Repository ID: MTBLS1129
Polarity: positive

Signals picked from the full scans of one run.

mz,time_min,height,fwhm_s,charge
611.589,4.07,8.5e4,2,-
612.981,4.07,8.0e4,2,-
612.578,4.07,7.0e4,2,1
612.191,4.07,6.5e4,2,-
759.975,4.07,5.1e4,3,2
761.465,4.07,5.0e4,2,1
761.715,4.07,4.0e4,3,1
608.380,4.07,3.8e4,2,1
613.183,4.07,3.8e4,3,-
761.220,4.07,3.6e4,2,2
620.594,4.07,1.5e5,2,-
620.797,4.07,1.1e5,3,-
621.583,4.07,1.0e5,2,1
771.234,4.07,8.6e4,2,2
620.392,4.07,8.4e4,3,-
621.388,4.07,8.0e4,3,-
620.996,4.07,6.0e4,2,-
772.473,4.07,5.5e4,2,-
770.982,4.07,5.3e4,2,2
621.987,4.07,4.2e4,2,-
772.225,4.07,3.8e4,3,2
621.787,4.08,8.0e4,2,-
783.232,4.08,3.8e4,3,2
629.402,4.08,1.5e5,3,-
629.602,4.08,1.2e5,3,-
630.390,4.08,1.0e5,3,-
782.239,4.08,8.7e4,3,-
630.192,4.08,8.5e4,3,-
629.197,4.08,8.3e4,3,-
630.593,4.08,8.0e4,3,-
629.803,4.08,6.6e4,3,-
783.481,4.08,5.1e4,3,2
781.989,4.08,4.8e4,3,2
631.386,4.08,4.5e4,2,-
782.742,4.08,4.0e4,3,-
630.792,4.08,3.9e4,3,-
794.237,4.08,3.8e4,3,2
625.992,4.08,3.5e4,3,-
638.206,4.09,1.4e5,2,-
638.407,4.09,1.3e5,2,-
639.195,4.09,9.7e4,2,1
793.247,4.09,8.3e4,2,2
638.004,4.09,8.1e4,2,-
639.396,4.09,7.7e4,3,1
638.996,4.09,7.1e4,2,1
638.606,4.09,6.3e4,2,-
794.487,4.09,5.4e4,2,2
792.996,4.09,5.0e4,2,2
639.597,4.09,4.3e4,3,-
535.667,4.09,4.0e4,3,3
647.014,4.09,1.4e5,2,-
647.211,4.09,1.2e5,2,-
648.002,4.09,9.8e4,2,1
804.253,4.09,9.2e4,2,2
804.508,4.09,8.0e4,2,-
646.810,4.09,7.8e4,2,-
648.201,4.09,7.6e4,2,1
647.804,4.09,7.1e4,2,-
647.410,4.09,6.8e4,2,-
805.494,4.09,5.6e4,3,2
543.006,4.09,4.9e4,3,1
804.000,4.09,4.9e4,2,1
542.181,4.09,4.4e4,3,3
648.401,4.09,4.3e4,3,1
805.241,4.09,4.1e4,2,2
542.838,4.09,3.5e4,3,3
655.819,4.10,1.4e5,2,-
656.018,4.10,1.3e5,2,-
815.260,4.10,8.4e4,2,2
815.513,4.10,7.6e4,3,-
655.615,4.10,7.3e4,3,-
657.005,4.10,7.2e4,3,1
550.345,4.10,6.1e4,3,3
549.520,4.10,5.5e4,3,3
816.498,4.10,5.2e4,3,2
549.687,4.10,4.6e4,3,-
657.208,4.10,3.9e4,3,-
656.804,4.10,1.0e5,2,1
664.419,4.10,7.4e4,3,-
656.217,4.10,6.6e4,3,-
656.605,4.10,6.3e4,2,1
557.849,4.10,5.7e4,3,-
550.177,4.10,4.6e4,3,3
815.010,4.10,4.6e4,2,1
826.767,4.10,4.1e4,3,-
816.251,4.10,4.0e4,3,2
551.173,4.10,3.9e4,3,-
558.510,4.10,3.6e4,3,-
652.408,4.10,3.6e4,2,-
664.620,4.11,1.3e5,3,-
664.820,4.11,1.1e5,3,-
673.427,4.11,1.1e5,3,-
665.612,4.11,9.2e4,3,-
826.267,4.11,8.3e4,3,-
557.684,4.11,7.4e4,3,-
665.812,4.11,7.2e4,3,1
665.021,4.11,6.6e4,3,-
665.411,4.11,6.4e4,3,-
656.610,4.11,6.4e4,3,-
556.858,4.11,5.4e4,3,3
827.506,4.11,5.2e4,3,2
826.014,4.11,4.6e4,3,2
666.013,4.11,4.1e4,2,-
666.605,4.11,3.8e4,3,-
558.016,4.11,3.5e4,3,-
673.628,4.12,9.7e4,3,-
674.416,4.12,8.0e4,3,1
837.273,4.12,7.8e4,3,2
565.022,4.12,7.7e4,2,3
564.196,4.12,7.5e4,3,3
837.522,4.12,7.3e4,3,-
674.617,4.12,6.5e4,3,1
673.225,4.12,5.9e4,3,-
673.829,4.12,5.7e4,3,-
674.217,4.12,5.6e4,3,1
564.850,4.12,5.1e4,3,3
838.511,4.12,4.8e4,3,2
564.028,4.12,4.5e4,3,3
837.022,4.12,4.4e4,3,1
674.818,4.12,3.7e4,3,1
566.016,4.12,3.5e4,2,-
682.233,4.12,1.0e5,2,-
571.531,4.12,9.0e4,3,-
682.430,4.12,8.7e4,3,-
571.698,4.12,7.7e4,3,1
848.534,4.12,7.2e4,2,-
683.222,4.12,7.1e4,3,1
848.277,4.12,7.0e4,3,2
572.189,4.12,6.3e4,3,3
683.422,4.12,5.9e4,3,1
682.633,4.12,5.7e4,2,-
682.030,4.12,5.3e4,3,-
573.186,4.12,5.0e4,2,-
683.024,4.12,4.6e4,3,-
571.365,4.12,3.8e4,3,2
565.850,4.12,3.8e4,2,3
683.623,4.12,3.5e4,2,1
568.690,4.12,3.5e4,3,3
579.695,4.13,9.6e4,3,-
691.037,4.13,9.4e4,2,-
691.236,4.13,8.6e4,2,-
579.038,4.13,7.9e4,2,1
572.354,4.13,7.7e4,2,3
578.872,4.13,7.4e4,2,3
859.286,4.13,7.0e4,2,2
859.538,4.13,6.8e4,2,-
692.027,4.13,6.7e4,2,1
692.228,4.13,5.6e4,2,-
579.530,4.13,5.2e4,3,3
691.436,4.13,5.1e4,2,-
690.835,4.13,5.1e4,2,-
691.827,4.13,4.9e4,2,1
860.525,4.13,4.7e4,2,2
580.026,4.13,4.5e4,3,3
578.704,4.13,4.3e4,3,2
580.520,4.13,4.1e4,2,1
848.024,4.13,4.0e4,3,1
859.034,4.13,4.0e4,2,1
692.427,4.13,3.6e4,3,1
573.020,4.13,3.5e4,3,3
699.843,4.13,8.7e4,2,-
587.035,4.13,8.2e4,3,-
586.207,4.13,8.2e4,2,3
700.043,4.13,7.8e4,3,-
870.544,4.13,6.2e4,2,-
870.292,4.13,6.1e4,2,2
700.831,4.13,6.1e4,3,1
701.033,4.13,5.6e4,2,1
700.244,4.13,5.3e4,2,-
586.041,4.13,4.5e4,3,3
699.641,4.13,4.2e4,2,-
700.634,4.13,4.2e4,3,1
871.531,4.13,3.9e4,3,2
587.368,4.13,3.8e4,3,3
593.547,4.14,8.2e4,2,3
594.370,4.14,7.7e4,3,3
708.647,4.14,7.5e4,2,-
593.712,4.14,7.5e4,2,-
709.641,4.14,5.8e4,2,-
594.205,4.14,5.7e4,3,3
881.300,4.14,5.6e4,2,2
586.866,4.14,5.6e4,3,3
709.839,4.14,5.0e4,3,-
709.048,4.14,4.2e4,3,-
708.445,4.14,4.1e4,3,-
587.860,4.14,3.9e4,3,3
709.440,4.14,3.9e4,3,-
601.053,4.14,8.0e4,3,-
708.847,4.14,7.2e4,2,-
600.883,4.14,7.1e4,3,3
717.449,4.14,6.2e4,3,1
717.655,4.14,6.0e4,3,-
892.305,4.14,5.5e4,2,2
892.552,4.14,5.2e4,3,1
595.198,4.14,4.4e4,3,2
600.713,4.14,4.2e4,3,2
718.644,4.14,4.2e4,3,1
717.853,4.14,3.9e4,3,-
593.378,4.14,3.9e4,2,2
882.537,4.14,3.8e4,2,2
717.250,4.14,3.5e4,2,-
601.707,4.15,7.7e4,3,3
726.256,4.15,5.2e4,3,-
601.543,4.15,4.9e4,3,3
903.562,4.15,4.8e4,2,-
608.882,4.15,4.7e4,3,3
726.459,4.15,4.7e4,3,-
608.056,4.15,4.4e4,3,3
727.248,4.15,4.4e4,3,1
609.379,4.15,4.0e4,3,3
609.875,4.15,3.7e4,3,3
727.449,4.15,3.7e4,3,1
609.046,4.15,7.6e4,3,-
608.218,4.15,7.4e4,3,3
615.727,4.15,6.4e4,3,-
903.310,4.15,4.6e4,3,2
735.062,4.15,4.5e4,3,-
735.263,4.15,4.4e4,3,-
914.569,4.15,4.1e4,3,-
914.317,4.15,3.9e4,3,2
904.551,4.15,3.5e4,3,2
623.063,4.16,6.4e4,3,-
616.382,4.16,6.1e4,3,3
623.725,4.16,5.9e4,2,3
616.218,4.16,5.1e4,2,3
744.069,4.16,4.1e4,3,-
615.892,4.16,4.1e4,3,-
743.866,4.16,3.8e4,3,-
736.054,4.16,3.7e4,3,1
925.575,4.16,3.5e4,3,-
622.898,4.16,5.7e4,2,3
752.871,4.16,3.5e4,3,1
630.234,4.17,5.0e4,2,3
630.399,4.17,4.9e4,3,-
631.057,4.17,4.8e4,3,3
637.737,4.17,4.4e4,2,-
637.572,4.17,4.1e4,2,3
638.397,4.17,4.0e4,2,3
645.079,4.17,3.6e4,2,-
435.167,4.28,1.6e5,3,1
246.244,4.28,1.5e5,3,-
187.127,4.28,7.0e4,3,1
261.110,4.40,1.7e5,3,1
214.920,4.51,8.6e5,1,1
84.961,4.51,7.2e5,1,-
186.925,4.51,1.7e5,2,-
158.154,4.66,7.7e4,3,1
292.153,4.73,4.9e4,3,1
274.276,4.90,4.5e5,3,1
230.249,4.93,3.7e4,3,1
290.269,4.97,4.3e4,3,1
214.920,5.01,8.6e5,1,1
84.961,5.01,7.2e5,1,-
344.879,5.01,1.5e5,1,-
279.097,5.01,4.2e4,2,-
125.987,5.02,2.0e5,110,-
200.239,5.07,9.7e4,3,1
242.285,5.13,1.7e5,3,1
280.263,5.33,1.0e5,3,1
387.323,5.34,7.2e4,3,1
346.199,5.44,3.9e4,3,1
459.245,5.45,6.5e5,3,1
429.368,5.45,3.5e4,3,1
475.221,5.45,1.6e5,3,1
413.337,5.50,1.1e5,3,1
214.920,5.51,7.9e5,1,1
84.960,5.51,6.8e5,1,-
279.096,5.51,3.6e4,3,1
302.305,5.52,4.2e4,3,1
359.239,5.61,6.5e4,3,1
354.284,5.62,9.2e4,3,1
253.633,5.62,3.5e4,3,2
468.310,5.63,3.0e5,3,1
337.105,5.63,9.9e4,4,1
104.107,5.63,4.2e4,4,1
494.322,5.69,7.3e4,4,1
282.281,5.74,7.3e5,3,1
300.291,5.74,7.2e4,3,1
289.143,5.74,3.8e4,3,1
452.278,5.77,1.0e5,3,1
494.326,5.80,8.0e5,4,1
516.306,5.80,7.0e4,3,1
494.549,5.80,3.9e4,3,1
104.107,5.81,7.8e4,5,-
372.309,5.83,2.2e5,3,1
299.220,5.85,7.3e4,3,1
520.341,5.91,2.6e5,3,1
279.647,5.91,4.1e4,3,2
544.337,5.92,4.2e4,3,1
482.322,5.96,1.1e5,3,1
526.291,5.97,4.0e4,3,1
603.293,5.98,7.2e4,4,-
659.250,5.98,4.3e4,4,1
568.337,5.99,7.6e4,3,1
478.294,5.99,2.3e5,3,1
398.327,5.99,1.6e5,4,1
502.293,5.99,1.1e5,3,1
214.920,6.01,8.4e5,1,1
84.961,6.01,6.9e5,1,-
566.320,6.02,5.5e4,3,1
520.341,6.02,2.1e6,3,1
542.320,6.02,3.8e5,3,1
544.339,6.02,2.9e5,3,1
279.650,6.02,2.2e5,4,2
520.570,6.02,8.8e4,3,1
604.293,6.02,7.5e4,4,1
291.646,6.02,4.0e4,4,2
104.107,6.03,1.1e5,5,1
448.342,6.12,5.7e4,3,1
508.340,6.13,6.1e4,3,1
424.342,6.14,1.4e5,3,1
496.339,6.17,6.3e5,3,1
518.322,6.17,8.5e4,3,1
267.648,6.17,7.9e4,3,2
104.106,6.17,6.0e4,5,1
796.541,6.25,5.1e4,3,1
269.210,6.26,8.7e4,3,1
546.353,6.26,8.0e4,3,1
752.515,6.27,1.4e5,3,1
313.236,6.27,3.1e5,3,1
357.260,6.27,4.0e4,3,1
713.441,6.28,3.7e4,3,1
454.295,6.28,4.5e5,3,1
708.487,6.28,2.8e5,3,1
476.274,6.28,4.4e4,3,1
436.282,6.28,3.7e4,3,1
104.107,6.29,1.1e5,7,1
664.462,6.30,3.8e5,3,1
494.290,6.30,4.2e4,3,2
669.418,6.31,6.2e4,3,1
597.282,6.31,4.0e4,4,-
496.343,6.31,4.5e6,5,-
518.322,6.31,1.9e6,4,1
496.854,6.31,1.5e5,3,-
459.249,6.31,8.9e4,4,1
762.976,6.31,6.1e4,3,2
309.625,6.31,5.6e4,5,2
497.343,6.32,2.4e6,3,1
267.648,6.32,9.1e5,4,2
496.567,6.32,4.7e5,4,1
515.316,6.32,3.9e5,3,2
580.292,6.32,2.4e5,4,-
496.744,6.32,1.7e5,4,1
534.292,6.32,1.4e5,3,1
991.667,6.32,1.1e5,2,1
478.330,6.32,9.8e4,3,1
497.854,6.32,8.9e4,3,-
518.555,6.32,8.9e4,4,1
625.392,6.32,7.7e4,3,1
497.963,6.32,6.7e4,3,-
507.321,6.32,4.5e4,3,2
526.300,6.32,3.5e4,3,2
620.435,6.32,5.3e5,4,1
276.654,6.32,5.6e4,4,2
480.310,6.33,9.7e4,3,1
339.291,6.33,8.5e4,4,1
581.367,6.34,8.6e4,3,1
528.320,6.34,4.1e4,3,2
576.409,6.34,6.2e5,3,1
522.355,6.35,7.5e5,3,1
544.337,6.35,1.6e5,3,1
280.657,6.35,8.3e4,3,2
532.386,6.36,5.4e5,4,1
537.340,6.36,1.1e5,4,1
488.357,6.37,3.5e5,3,1
493.312,6.37,1.9e5,4,1
449.289,6.38,2.1e5,3,1
444.332,6.38,1.6e5,4,1
427.306,6.38,4.0e4,4,-
405.261,6.38,2.4e5,3,1
400.344,6.39,1.3e6,3,1
361.235,6.39,1.4e5,4,1
400.546,6.39,6.6e4,3,1
214.918,6.39,3.5e4,7,-
125.987,6.39,1.2e5,7,-
480.311,6.44,1.9e6,3,1
518.257,6.44,1.2e5,3,1
259.634,6.44,1.1e5,3,-
475.212,6.44,9.8e4,3,-
480.705,6.44,3.7e4,3,-
502.289,6.45,1.8e5,3,1
462.298,6.45,1.1e5,3,1
339.291,6.45,1.0e5,4,1
480.530,6.45,9.8e4,3,1
520.307,6.46,7.7e4,3,2
544.576,6.46,6.7e4,5,1
544.337,6.46,1.6e6,5,1
560.312,6.46,9.4e4,4,1
478.277,6.46,3.6e4,3,2
606.307,6.47,9.1e4,5,1
485.265,6.47,6.4e4,4,1
522.359,6.47,4.2e6,5,1
280.657,6.47,4.2e5,4,2
522.589,6.47,3.4e5,3,1
522.771,6.47,1.2e5,3,1
522.883,6.47,8.2e4,3,-
541.329,6.47,8.1e4,3,2
523.885,6.47,5.4e4,3,-
438.300,6.48,2.5e6,4,1
438.511,6.48,1.5e5,4,1
